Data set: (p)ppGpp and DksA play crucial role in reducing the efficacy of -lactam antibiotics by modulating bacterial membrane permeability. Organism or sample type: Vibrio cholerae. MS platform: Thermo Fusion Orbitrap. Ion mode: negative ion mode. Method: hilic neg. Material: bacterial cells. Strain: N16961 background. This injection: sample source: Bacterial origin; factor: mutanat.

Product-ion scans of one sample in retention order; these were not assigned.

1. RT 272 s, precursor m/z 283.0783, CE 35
(61.9880,100%)|(107.0360,4%)|(108.0199,13%)|(109.0234,5%)|(126.0306,5%)|(133.0152,35%)|(134.0123,5%)|(134.0186,16%)|(150.0417,87%)|(151.0387,16%)|(151.0451,50%).

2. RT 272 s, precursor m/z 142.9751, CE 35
(59.0135,100%).

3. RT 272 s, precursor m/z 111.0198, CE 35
(53.8170,33%)|(56.0957,28%)|(58.6471,28%)|(62.9477,26%)|(69.4231,30%)|(111.0195,100%).

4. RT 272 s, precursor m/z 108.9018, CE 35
(58.3557,90%)|(66.4067,96%)|(73.3947,100%)|(74.5373,91%)|(83.0429,90%)|(83.2978,94%).

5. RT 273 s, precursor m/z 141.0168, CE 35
(59.0135,100%).

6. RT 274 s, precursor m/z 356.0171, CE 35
(108.0199,5%)|(133.0153,18%)|(134.8940,5%)|(135.0294,9%)|(150.0417,100%)|(282.0841,62%).

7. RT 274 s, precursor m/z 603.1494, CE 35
(150.0417,47%)|(152.9954,8%)|(245.0428,31%)|(282.0841,100%)|(283.0879,8%)|(284.0886,3%)|(320.0576,18%).

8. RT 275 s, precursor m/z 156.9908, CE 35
(59.0135,100%).

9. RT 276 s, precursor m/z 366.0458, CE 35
(108.0199,4%)|(133.0152,20%)|(150.0417,100%)|(282.0840,68%).

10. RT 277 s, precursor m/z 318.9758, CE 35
(78.9587,25%)|(108.0199,5%)|(133.0152,18%)|(134.0184,4%)|(150.0417,100%)|(151.0386,6%)|(151.0451,17%)|(152.9953,34%)|(171.0060,14%)|(245.0428,57%)|(282.0841,46%)|(283.0875,22%).

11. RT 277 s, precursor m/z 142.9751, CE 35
(59.0135,100%).

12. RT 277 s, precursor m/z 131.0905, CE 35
(52.9077,15%)|(91.0278,15%)|(97.0237,17%)|(131.0901,100%).

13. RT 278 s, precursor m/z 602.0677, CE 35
(150.0417,50%)|(151.0451,5%)|(152.9954,7%)|(245.0428,30%)|(282.0840,100%)|(283.0876,27%)|(318.0607,16%)|(318.9751,4%)|(319.0639,5%).

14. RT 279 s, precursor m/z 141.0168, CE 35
(59.0135,100%).

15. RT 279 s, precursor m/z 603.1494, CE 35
(150.0417,46%)|(152.9955,5%)|(245.0429,18%)|(282.0840,100%)|(283.0874,7%)|(284.0884,4%)|(320.0577,15%).

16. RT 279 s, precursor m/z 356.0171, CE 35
(108.0200,3%)|(133.0153,16%)|(134.8942,5%)|(135.0295,6%)|(150.0417,100%)|(282.0841,58%).

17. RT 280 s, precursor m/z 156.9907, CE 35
(59.0135,100%).

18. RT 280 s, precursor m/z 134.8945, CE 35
(69.0533,4%)|(92.0248,9%)|(99.9255,39%)|(115.0739,5%)|(134.8942,100%).

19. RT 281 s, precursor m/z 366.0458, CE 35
(108.0200,4%)|(133.0152,18%)|(150.0417,100%)|(282.0840,66%).

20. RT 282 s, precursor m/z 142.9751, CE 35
(59.0135,100%).

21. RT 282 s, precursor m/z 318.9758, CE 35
(78.9587,17%)|(108.0198,4%)|(133.0152,21%)|(134.0182,4%)|(150.0417,100%)|(151.0258,7%)|(151.0386,5%)|(151.0450,15%)|(152.9954,27%)|(171.0063,7%)|(245.0428,45%)|(282.0841,41%)|(283.0876,18%).

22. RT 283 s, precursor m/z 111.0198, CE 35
(52.2965,32%)|(54.0186,34%)|(79.3283,29%)|(109.1632,27%)|(111.0195,100%).

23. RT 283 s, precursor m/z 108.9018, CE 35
(51.3475,97%)|(52.6181,100%)|(81.8946,92%)|(89.5268,98%).

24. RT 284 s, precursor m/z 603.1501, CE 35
(150.0417,48%)|(245.0429,11%)|(282.0841,100%)|(283.0876,8%)|(284.0893,4%)|(320.0576,16%).

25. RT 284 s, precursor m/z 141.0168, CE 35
(59.0135,100%).

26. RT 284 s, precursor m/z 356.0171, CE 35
(108.0200,4%)|(133.0152,21%)|(134.8943,6%)|(135.0295,4%)|(150.0417,100%)|(282.0841,69%).

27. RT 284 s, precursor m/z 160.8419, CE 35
(59.0134,26%)|(63.0082,15%)|(66.0515,16%)|(86.8824,17%)|(101.0601,25%)|(145.1479,15%)|(160.8416,100%).

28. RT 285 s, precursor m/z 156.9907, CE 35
(59.0135,100%).

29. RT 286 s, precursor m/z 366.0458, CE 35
(108.0198,3%)|(133.0152,15%)|(150.0417,100%)|(282.0840,65%).

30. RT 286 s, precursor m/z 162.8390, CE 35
(71.0699,14%)|(109.1222,14%)|(135.0394,15%)|(162.8385,100%).

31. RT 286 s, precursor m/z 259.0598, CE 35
(51.9743,57%)|(59.0135,73%)|(78.9183,85%)|(84.9174,71%)|(108.9016,100%)|(110.8984,67%)|(154.8453,57%)|(176.8974,62%)|(188.9102,57%)|(221.8424,59%)|(230.8788,62%).

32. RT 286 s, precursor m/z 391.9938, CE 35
(59.0133,3%)|(108.9016,100%)|(149.9858,3%)|(150.0019,3%)|(150.0415,10%)|(152.9951,3%)|(245.0428,9%)|(282.0839,15%).

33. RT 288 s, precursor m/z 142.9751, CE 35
(59.0135,100%).

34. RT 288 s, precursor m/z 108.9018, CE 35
(61.0223,100%)|(68.8858,91%)|(71.0047,97%)|(98.1325,93%).

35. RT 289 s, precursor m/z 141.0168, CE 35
(59.0135,100%).

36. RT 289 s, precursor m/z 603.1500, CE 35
(150.0417,51%)|(282.0840,100%)|(283.0875,9%)|(284.0893,4%)|(320.0574,15%).

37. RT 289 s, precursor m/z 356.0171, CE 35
(133.0150,19%)|(150.0417,100%)|(282.0841,71%).

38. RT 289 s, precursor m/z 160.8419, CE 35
(59.0134,35%)|(71.0134,21%)|(115.9094,13%)|(140.8963,14%)|(160.8416,100%).

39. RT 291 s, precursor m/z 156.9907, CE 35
(59.0135,100%).

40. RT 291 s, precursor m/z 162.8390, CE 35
(63.3829,9%)|(79.9450,9%)|(84.0825,8%)|(91.4270,10%)|(91.7559,8%)|(91.7591,8%)|(95.2375,9%)|(99.6221,11%)|(123.6676,9%)|(125.5941,9%)|(162.8387,100%).

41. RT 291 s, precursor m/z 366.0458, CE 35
(108.0200,4%)|(133.0153,18%)|(150.0417,100%)|(282.0840,66%).

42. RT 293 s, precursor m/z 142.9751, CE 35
(59.0135,100%).

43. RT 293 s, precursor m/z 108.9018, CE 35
(55.3797,80%)|(56.4906,92%)|(73.1238,80%)|(77.1000,100%)|(86.2925,83%)|(90.6931,82%)|(94.0299,78%).

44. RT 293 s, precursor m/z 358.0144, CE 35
(68.9091,3%)|(80.0390,4%)|(85.9250,4%)|(86.9263,3%)|(92.9805,4%)|(108.0197,5%)|(133.0150,15%)|(149.9822,7%)|(149.9973,7%)|(150.0048,5%)|(150.0417,100%)|(154.9778,4%)|(191.8955,4%)|(204.0404,4%)|(282.0841,64%)|(283.0862,7%)|(283.1043,4%)|(356.2010,4%).

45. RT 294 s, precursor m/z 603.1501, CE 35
(150.0417,49%)|(282.0840,100%)|(283.0875,7%)|(284.0891,4%)|(320.0575,15%).

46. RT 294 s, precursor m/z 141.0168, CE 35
(59.0135,100%).

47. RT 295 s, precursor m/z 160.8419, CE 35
(59.0134,32%)|(62.0131,9%)|(71.0134,10%)|(79.8992,10%)|(103.9747,10%)|(160.8416,100%).

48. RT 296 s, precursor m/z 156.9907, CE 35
(59.0135,100%).

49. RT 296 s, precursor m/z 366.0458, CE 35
(108.0200,4%)|(133.0152,18%)|(150.0417,100%)|(282.0840,72%)|(283.0869,4%).

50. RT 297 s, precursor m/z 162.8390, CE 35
(72.0107,10%)|(94.9610,15%)|(95.9899,12%)|(99.0141,11%)|(141.1130,11%)|(162.8387,100%).

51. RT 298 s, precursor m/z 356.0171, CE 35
(108.0199,3%)|(133.0152,19%)|(150.0417,100%)|(282.0840,72%)|(283.0862,3%).

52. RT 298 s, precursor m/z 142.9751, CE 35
(59.0135,100%).

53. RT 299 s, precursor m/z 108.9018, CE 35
(52.4729,71%)|(54.6027,75%)|(55.5420,74%)|(61.9770,84%)|(65.2311,73%)|(77.6376,79%)|(86.9094,86%)|(107.2952,100%).

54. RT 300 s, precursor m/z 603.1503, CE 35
(150.0417,47%)|(282.0840,100%)|(283.0876,8%)|(284.0898,5%)|(320.0571,13%).

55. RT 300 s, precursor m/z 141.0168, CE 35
(59.0135,100%)|(97.0654,6%).

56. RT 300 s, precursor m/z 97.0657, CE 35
(60.9926,100%)|(75.5138,24%)|(77.4473,24%)|(83.0575,23%)|(93.5915,23%)|(94.3425,23%).

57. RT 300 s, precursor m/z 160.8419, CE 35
(55.0870,11%)|(59.0135,14%)|(137.1357,12%)|(160.8416,100%).

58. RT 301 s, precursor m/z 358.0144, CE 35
(114.9911,8%)|(133.0150,24%)|(136.8911,9%)|(150.0417,100%)|(151.1509,7%)|(219.2020,7%)|(282.0842,63%)|(304.6867,6%)|(341.1038,6%).

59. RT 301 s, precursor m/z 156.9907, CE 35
(59.0135,100%).

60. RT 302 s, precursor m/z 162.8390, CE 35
(68.0983,11%)|(142.0361,10%)|(159.7978,9%)|(162.8387,100%).

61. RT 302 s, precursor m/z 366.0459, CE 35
(133.0150,14%)|(139.0804,6%)|(148.0398,6%)|(150.0416,100%)|(204.2278,7%)|(209.2563,6%)|(282.0839,69%).

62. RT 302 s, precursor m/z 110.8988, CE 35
(55.8254,88%)|(69.1082,89%)|(84.3439,87%)|(85.6998,81%)|(85.8868,100%)|(89.1424,99%).

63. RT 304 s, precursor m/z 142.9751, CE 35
(59.0135,100%).
